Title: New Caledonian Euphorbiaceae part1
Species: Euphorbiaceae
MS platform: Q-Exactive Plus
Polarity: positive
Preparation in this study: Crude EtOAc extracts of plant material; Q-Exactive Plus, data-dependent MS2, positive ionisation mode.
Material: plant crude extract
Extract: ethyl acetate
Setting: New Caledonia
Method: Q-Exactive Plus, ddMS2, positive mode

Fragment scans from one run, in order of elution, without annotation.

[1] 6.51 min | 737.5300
166.0975:14 189.1638:6 203.1794:5 206.1290:8 207.1362:5 208.1445:100 209.1480:14 238.1550:14 737.5294:33

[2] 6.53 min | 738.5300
166.0974:16 167.1009:4 189.1638:6 203.1797:4 206.1287:8 207.1352:6 208.1444:100 209.1478:42 238.1549:12 239.1583:5 691.4872:5 738.5321:37

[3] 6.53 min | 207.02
111.0808:11 115.9644:100 133.9748:23

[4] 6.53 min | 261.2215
67.0549:51 79.0548:61 81.0704:77 93.0703:100 95.0860:70 107.0859:86 109.1015:37 119.0858:27 121.1014:96 133.1013:27 135.1169:72 145.1012:25 147.1169:27 149.1326:63 161.1325:27 163.1481:47 243.2108:53 261.2214:67

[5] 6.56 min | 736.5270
166.0973:17 189.1633:5 203.1791:5 206.1288:8 207.1362:4 208.1443:100 209.1484:6 238.1547:10 736.5252:63

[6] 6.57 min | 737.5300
166.0975:17 189.1638:5 192.1130:4 203.1796:5 206.1288:8 207.1366:5 208.1444:100 209.1479:14 238.1551:10 737.5275:39

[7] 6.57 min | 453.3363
81.0704:50 95.0860:100 107.0858:70 109.1015:80 119.0857:60 121.1014:95 133.1012:68 135.1168:52 145.1014:55 149.1327:48 159.1168:59 161.1326:74 175.1481:50 187.1482:76 189.1638:57 201.1639:86 205.1588:49 453.3423:59

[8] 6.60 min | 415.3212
81.0703:37 89.0602:36 95.0859:73 107.0858:70 109.1014:66 119.0855:34 121.1013:70 123.1170:57 133.1011:36 135.1167:100 147.1166:37 149.1326:62 159.1167:44 163.1480:56 173.1326:30 187.1480:33 191.1428:42 205.1585:43

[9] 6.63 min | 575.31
163.0755:7 217.1224:8 235.1330:21 236.1374:4 263.1279:100 264.1313:28

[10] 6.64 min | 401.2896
57.0707:100 67.0549:22 69.0342:58 69.0705:23 71.0862:75 81.0341:41 81.0705:48 83.0862:28 85.0290:32 85.1017:53 95.0860:70 97.0289:50 97.1017:17 109.0288:27 109.1016:35 127.0393:25 283.2633:22 311.2937:18

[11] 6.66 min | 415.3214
81.0704:46 95.0859:100 107.0858:50 109.1014:63 119.0857:43 121.1014:69 133.1013:49 135.1168:78 147.1169:53 149.1325:61 159.1168:54 161.1327:34 163.1482:39 173.1325:53 177.1274:47 187.1484:31 191.1430:76 205.1584:37

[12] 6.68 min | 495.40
123.0793:9 166.0975:100 167.1011:11 190.1341:5 192.1131:42 193.1167:7 206.1287:18 207.1362:14 208.1443:12 224.1394:12 280.1655:11 422.3377:21 423.3409:11 448.3537:13 449.3568:6 462.3691:5 463.3748:5 495.4016:12
